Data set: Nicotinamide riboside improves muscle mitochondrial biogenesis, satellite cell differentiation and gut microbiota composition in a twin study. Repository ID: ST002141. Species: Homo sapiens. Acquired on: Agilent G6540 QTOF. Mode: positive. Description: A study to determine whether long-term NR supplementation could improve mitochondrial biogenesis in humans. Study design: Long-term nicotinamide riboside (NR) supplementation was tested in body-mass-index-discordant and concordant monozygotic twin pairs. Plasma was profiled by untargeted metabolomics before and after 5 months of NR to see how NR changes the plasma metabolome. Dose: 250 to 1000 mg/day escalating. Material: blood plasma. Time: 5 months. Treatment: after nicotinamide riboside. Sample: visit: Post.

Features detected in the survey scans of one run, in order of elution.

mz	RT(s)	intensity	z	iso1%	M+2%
273.254	414	3.9e2	-	-	-
225.130	415	6.0e2	-	-	-
210.161	415	5.0e2	-	-	-
468.965	416	9.6e2	-	-	-
538.536	416	4.3e2	-	-	-
208.133	416	4.6e2	-	-	-
226.182	417	6.1e2	-	-	-
199.131	417	6.0e2	-	-	-
129.103	417	5.9e2	-	-	-
282.278	417	4.6e2	-	-	-
134.044	417	4.3e2	-	-	-
437.346	417	4.3e2	-	-	-
115.086	417	4.3e2	-	-	-
112.040	417	4.2e2	-	-	-
289.292	417	3.8e2	-	-	-
336.321	418	9.8e2	-	-	-
534.040	418	8.3e2	1	41	48
501.079	418	4.8e2	-	-	-
200.041	419	8.7e2	-	-	-
272.234	419	4.4e2	-	-	-
312.325	419	4.1e2	-	-	-
208.170	419	4.0e2	-	-	-
373.069	419	7.1e2	-	-	-
689.112	419	5.1e2	-	-	-
157.132	419	5.1e2	-	-	-
318.986	419	3.8e2	-	-	-
130.086	420	9.7e2	-	-	-
365.067	420	9.1e2	-	-	-
256.001	420	7.7e2	-	-	-
103.049	420	5.5e2	-	-	-
111.055	420	5.5e2	-	-	-
524.070	420	5.4e2	-	-	-
378.327	420	4.0e2	-	-	-
571.459	420	4.0e2	-	-	-
387.048	420	6.6e2	-	-	-
502.087	420	5.4e2	-	-	-
225.131	422	6.6e2	-	-	-
308.294	422	9.3e2	-	-	-
139.052	422	4.4e2	-	-	-
364.344	423	7.8e2	-	-	-
237.233	423	5.4e2	-	-	-
384.403	423	4.3e2	-	-	-
395.356	423	6.2e2	-	-	-
213.142	424	4.3e2	-	-	-
123.056	424	4.1e2	-	-	-
546.485	424	3.9e2	-	-	-
223.989	425	5.2e2	-	-	-
125.071	425	4.3e2	-	-	-
166.123	425	4.3e2	-	-	-
339.156	425	8.3e2	-	-	-
174.956	425	5.1e2	-	-	-
358.367	425	4.6e2	-	-	-
272.231	425	4.5e2	-	-	-
165.111	426	8.1e2	-	-	-
239.149	426	6.6e2	-	-	-
172.956	426	6.4e2	-	-	-
336.321	426	4.9e2	-	-	-
203.065	427	4.9e2	-	-	-
210.159	427	4.2e2	-	-	-
212.143	427	7.7e2	-	-	-
538.540	427	4.5e2	-	-	-
99.969	427	4.4e2	-	-	-
205.153	427	4.2e2	-	-	-
184.986	428	1.3e3	-	-	-
243.287	428	5.6e2	-	-	-
162.112	428	5.0e2	-	-	-
135.043	428	4.6e2	-	-	-
405.149	428	9.0e2	-	-	-
186.981	428	7.3e2	-	-	-
277.046	428	6.0e2	-	-	-
197.101	429	1.6e3	-	-	-
116.070	429	9.7e2	-	-	-
158.092	429	5.7e2	-	-	-
157.132	430	4.8e2	-	-	-
143.959	431	4.6e2	-	-	-
199.129	431	6.9e2	-	-	-
205.083	432	5.6e2	-	-	-
137.071	432	4.4e2	-	-	-
193.142	433	9.1e2	-	-	-
483.408	433	9.2e2	-	-	-
266.222	433	6.7e2	-	-	-
229.194	433	5.6e2	-	-	-
139.049	433	5.2e2	-	-	-
368.995	433	4.2e2	-	-	-
64.015	434	1.3e3	-	-	-
195.186	434	4.5e2	-	-	-
114.055	434	4.4e2	-	-	-
413.266	434	4.0e2	-	-	-
167.013	435	9.7e2	-	-	-
225.136	435	5.7e2	-	-	-
364.337	436	5.7e2	-	-	-
239.149	436	5.0e2	-	-	-
358.366	436	4.7e2	-	-	-
312.325	436	4.6e2	-	-	-
226.181	436	4.9e2	-	-	-
251.187	436	4.7e2	-	-	-
158.963	436	4.1e2	-	-	-
316.323	437	5.2e2	-	-	-
176.123	437	4.8e2	-	-	-
198.160	437	4.2e2	-	-	-
